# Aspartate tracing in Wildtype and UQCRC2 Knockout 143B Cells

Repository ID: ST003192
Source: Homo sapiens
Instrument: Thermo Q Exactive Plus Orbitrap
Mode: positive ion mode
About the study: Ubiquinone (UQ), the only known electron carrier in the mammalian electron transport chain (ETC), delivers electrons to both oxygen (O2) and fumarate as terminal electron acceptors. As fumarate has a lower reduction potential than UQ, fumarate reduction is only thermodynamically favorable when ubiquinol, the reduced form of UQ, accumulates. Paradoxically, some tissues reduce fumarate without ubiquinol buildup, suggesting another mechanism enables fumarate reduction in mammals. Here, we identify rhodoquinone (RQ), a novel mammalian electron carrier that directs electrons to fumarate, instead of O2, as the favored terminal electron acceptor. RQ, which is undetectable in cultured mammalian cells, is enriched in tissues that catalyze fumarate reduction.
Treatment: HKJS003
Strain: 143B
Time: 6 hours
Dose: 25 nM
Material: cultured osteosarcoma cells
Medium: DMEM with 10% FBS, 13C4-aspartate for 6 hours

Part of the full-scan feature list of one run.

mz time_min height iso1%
233.173 14.19 2.5e4 -
205.004 14.22 3.2e4 -
185.082 14.22 3.2e4 -
134.117 14.22 3.0e4 -
138.102 14.22 2.3e4 -
198.128 14.24 4.1e4 -
235.080 14.24 2.9e4 -
169.122 14.24 2.9e4 -
140.004 14.24 2.6e4 -
147.117 14.24 2.4e4 -
122.071 14.26 4.7e4 -
211.133 14.26 3.4e4 -
257.967 14.26 3.3e4 -
198.112 14.26 2.9e4 -
269.247 14.26 2.5e4 -
171.101 14.29 5.6e4 -
171.143 14.29 5.2e4 -
388.253 14.29 3.9e4 -
300.216 14.29 2.8e4 -
126.066 14.31 2.7e4 -
111.117 14.31 2.4e4 -
206.117 14.34 3.1e4 -
140.986 14.34 2.7e4 -
143.118 14.39 3.3e4 -
166.107 14.39 2.7e4 -
237.954 14.39 2.6e4 -
115.075 14.41 2.8e4 -
202.122 14.41 2.6e4 -
274.056 14.41 2.2e4 -
197.117 14.43 3.6e4 -
199.133 14.43 3.5e4 -
226.216 14.43 3.0e4 -
283.190 14.46 3.4e4 -
101.071 14.46 3.3e4 -
201.123 14.46 3.0e4 -
137.025 14.46 2.9e4 -
89.025 14.46 2.8e4 -
237.184 14.46 2.7e4 -
155.990 14.46 2.7e4 -
227.164 14.46 2.5e4 -
268.138 14.48 4.1e4 -
227.154 14.48 3.0e4 -
173.074 14.48 3.0e4 -
280.096 14.48 2.9e4 -
229.143 14.48 2.5e4 -
282.279 14.51 3.6e4 -
175.112 14.51 3.3e4 -
299.258 14.51 3.1e4 -
311.944 14.51 2.8e4 -
371.339 14.51 2.5e4 -
332.185 14.53 3.5e4 -
244.190 14.53 3.0e4 -
143.081 14.53 2.8e4 -
124.041 14.56 1.1e5 -
207.138 14.56 3.4e4 -
147.080 14.56 3.1e4 -
255.195 14.56 2.8e4 -
140.004 14.56 2.4e4 -
125.060 14.58 4.1e4 -
140.070 14.58 3.8e4 -
181.059 14.58 3.3e4 -
241.216 14.58 3.2e4 -
187.107 14.58 3.2e4 -
164.070 14.58 3.1e4 -
288.195 14.58 2.7e4 -
197.153 14.61 2.6e4 -
300.216 14.61 2.5e4 -
316.284 14.63 4.6e4 -
196.118 14.63 4.4e4 -
402.321 14.63 3.9e4 -
99.092 14.63 3.5e4 -
269.247 14.63 3.1e4 -
169.122 14.63 2.8e4 -
537.165 14.63 2.7e4 -
262.180 14.63 2.7e4 -
127.123 14.63 2.7e4 -
122.060 14.63 2.6e4 -
175.112 14.65 3.4e4 -
178.086 14.65 3.2e4 -
79.042 14.65 3.0e4 -
103.087 14.65 2.8e4 -
153.102 14.68 3.1e4 -
165.102 14.68 2.9e4 -
235.080 14.68 2.6e4 -
127.112 14.70 3.9e4 -
136.087 14.70 3.3e4 -
134.099 14.70 2.9e4 -
233.190 14.70 2.6e4 -
144.927 14.73 3.1e4 -
198.001 14.73 3.0e4 -
88.073 14.75 7.9e4 -
74.095 14.75 6.7e4 -
295.226 14.75 4.0e4 -
198.112 14.75 2.6e4 -
164.128 14.80 4.4e4 -
210.112 14.80 3.5e4 -
335.278 14.80 3.4e4 -
199.132 14.82 3.4e4 -
171.156 14.85 5.0e4 -
141.102 14.85 4.0e4 -
201.123 14.85 3.7e4 -
118.123 14.85 3.7e4 -
123.060 14.85 3.1e4 -
227.154 14.85 2.6e4 -
371.339 14.85 2.6e4 -
171.101 14.87 5.2e4 -
185.082 14.87 3.6e4 -
188.091 14.87 3.2e4 -
206.117 14.87 3.2e4 -
152.118 14.87 2.3e4 -
143.081 14.90 3.8e4 -
213.148 14.90 3.3e4 -
255.195 14.92 3.0e4 -
124.041 14.95 1.1e5 -
263.081 14.95 3.3e4 -
206.190 14.95 3.0e4 -
265.216 14.95 2.8e4 -
198.128 14.97 3.4e4 -
146.154 14.97 2.7e4 -
171.156 14.99 4.7e4 -
139.086 14.99 3.9e4 -
352.305 14.99 3.2e4 -
220.169 14.99 2.9e4 -
74.095 15.02 6.2e4 -
136.087 15.02 2.8e4 -
171.101 15.04 4.4e4 -
264.195 15.04 3.2e4 -
269.247 15.04 3.2e4 -
164.070 15.04 2.9e4 -
88.078 15.07 1.8e5 -
179.106 15.07 3.0e4 -
126.066 15.07 2.6e4 -
88.079 15.09 7.1e4 -
151.112 15.09 4.5e4 -
171.156 15.09 4.5e4 -
280.096 15.09 3.3e4 -
214.253 15.09 2.9e4 -
222.185 15.09 2.4e4 -
164.115 15.12 3.7e4 -
335.278 15.12 3.4e4 -
79.055 15.12 3.3e4 -
288.195 15.12 2.9e4 -
169.122 15.12 2.8e4 -
135.117 15.14 4.1e4 -
164.930 15.14 3.5e4 -
101.071 15.14 3.2e4 -
225.185 15.14 3.2e4 -
233.190 15.14 3.0e4 -
89.025 15.14 2.9e4 -
157.086 15.16 4.6e4 -
140.070 15.16 3.5e4 -
196.118 15.16 3.2e4 -
160.116 15.19 3.9e4 -
208.169 15.19 2.9e4 -
111.081 15.21 4.1e4 -
103.087 15.21 3.3e4 -
758.219 15.21 3.0e4 -
152.082 15.21 2.6e4 -
141.983 15.24 4.2e4 -
115.131 15.24 3.3e4 -
162.091 15.24 3.0e4 -
316.284 15.26 3.9e4 -
147.113 15.26 3.6e4 -
220.169 15.26 3.3e4 -
144.927 15.26 3.1e4 -
197.017 15.26 3.1e4 -
364.226 15.26 3.0e4 -
176.093 15.29 4.7e4 -
274.216 15.29 3.9e4 -
123.060 15.29 3.6e4 -
115.075 15.29 2.6e4 -
122.060 15.29 2.5e4 -
185.111 15.31 1.6e5 -
165.102 15.31 3.8e4 -
143.118 15.31 3.0e4 -
181.086 15.31 2.8e4 -
173.165 15.31 2.8e4 -
214.163 15.31 2.5e4 -
233.173 15.31 2.4e4 -
171.100 15.34 4.6e4 -
179.106 15.36 4.2e4 -
212.108 15.36 3.5e4 -
227.154 15.36 3.1e4 -
206.139 15.36 3.0e4 -
237.185 15.38 3.9e4 -
244.190 15.38 2.9e4 -
182.154 15.41 3.5e4 -
82.066 15.41 3.2e4 -
159.157 15.41 3.1e4 -
159.065 15.41 3.0e4 -
212.128 15.41 2.8e4 -
91.095 15.43 3.5e4 -
134.117 15.43 3.1e4 -
210.112 15.43 3.0e4 -
171.101 15.46 5.5e4 -
171.157 15.46 5.3e4 -
178.086 15.46 4.1e4 -
137.025 15.46 3.4e4 -
235.080 15.46 3.2e4 -
264.195 15.46 2.9e4 -
280.104 15.46 2.8e4 -
196.118 15.46 2.8e4 -
117.070 15.46 2.4e4 -
211.133 15.48 3.2e4 -
220.206 15.48 2.9e4 -
111.117 15.48 2.9e4 -
444.404 15.51 4.5e4 -
198.112 15.51 3.4e4 -
195.101 15.51 2.8e4 -
332.185 15.53 3.5e4 -
136.087 15.53 3.1e4 -
255.195 15.53 3.1e4 -
153.102 15.53 2.9e4 -
183.069 15.53 2.7e4 -
173.165 15.55 3.8e4 -
162.091 15.55 3.0e4 -
227.164 15.55 2.9e4 -
420.331 15.55 2.7e4 -
288.253 15.55 2.3e4 -
429.278 15.58 4.6e4 -
164.070 15.58 3.0e4 -
89.025 15.58 2.8e4 -
171.156 15.60 5.0e4 -
269.247 15.60 4.2e4 -
304.175 15.60 4.0e4 -
143.118 15.60 2.7e4 -
157.097 15.65 3.5e4 -
173.155 15.68 3.8e4 -
164.930 15.68 3.5e4 -
138.102 15.68 3.5e4 -
131.064 15.68 3.1e4 -
98.072 15.70 2.2e4 -
175.112 15.72 3.0e4 -
197.153 15.72 2.7e4 -
225.148 15.75 3.0e4 -
159.157 15.75 2.9e4 -
108.056 15.75 2.6e4 -
308.279 15.77 3.7e4 -
202.122 15.77 3.4e4 -
316.284 15.77 3.3e4 -
391.284 15.77 3.2e4 -
122.060 15.77 3.2e4 -
352.305 15.77 3.0e4 -
206.190 15.77 2.7e4 -
171.156 15.80 4.9e4 -
187.107 15.80 3.2e4 -
243.185 15.82 4.0e4 -
198.128 15.82 3.3e4 -
229.143 15.82 2.7e4 -
220.925 15.85 4.3e4 -
211.169 15.85 3.1e4 -
364.226 15.85 3.0e4 -
211.133 15.85 2.9e4 -
214.163 15.85 2.8e4 -
124.041 15.87 1.0e5 -
300.216 15.87 3.1e4 -
342.300 15.87 3.0e4 -
611.183 15.89 3.1e4 -
159.065 15.89 3.0e4 -
182.154 15.89 2.7e4 -
537.165 15.89 2.4e4 -
197.153 15.92 4.1e4 -
164.115 15.92 3.6e4 -
92.058 15.92 3.3e4 -
176.093 15.92 3.0e4 -
285.199 15.92 2.5e4 -
178.086 15.92 2.4e4 -
183.070 15.92 2.4e4 -
140.985 15.92 2.3e4 -
123.060 15.94 3.3e4 -
206.117 15.94 3.2e4 -
225.185 15.94 3.0e4 -
226.216 15.94 2.9e4 -
165.127 15.97 3.2e4 -
115.131 15.97 3.1e4 -
287.241 15.99 3.0e4 -
214.253 16.02 3.2e4 -
162.091 16.02 3.1e4 -
265.216 16.02 3.1e4 -
153.102 16.04 3.0e4 -
221.931 16.04 2.4e4 -
82.066 16.06 2.9e4 -
143.118 16.06 2.6e4 -
144.927 16.09 4.2e4 -
244.190 16.11 2.9e4 -
391.283 16.14 3.9e4 -
211.133 16.14 2.4e4 -
537.165 16.14 2.4e4 -
371.339 16.16 2.6e4 -
298.186 16.16 2.4e4 -
152.118 16.23 2.9e4 -
165.102 16.26 3.2e4 -
188.107 16.28 3.8e4 -
210.112 16.28 2.4e4 -
300.216 16.33 2.5e4 -
211.169 16.36 2.8e4 -
131.081 16.41 2.7e4 -
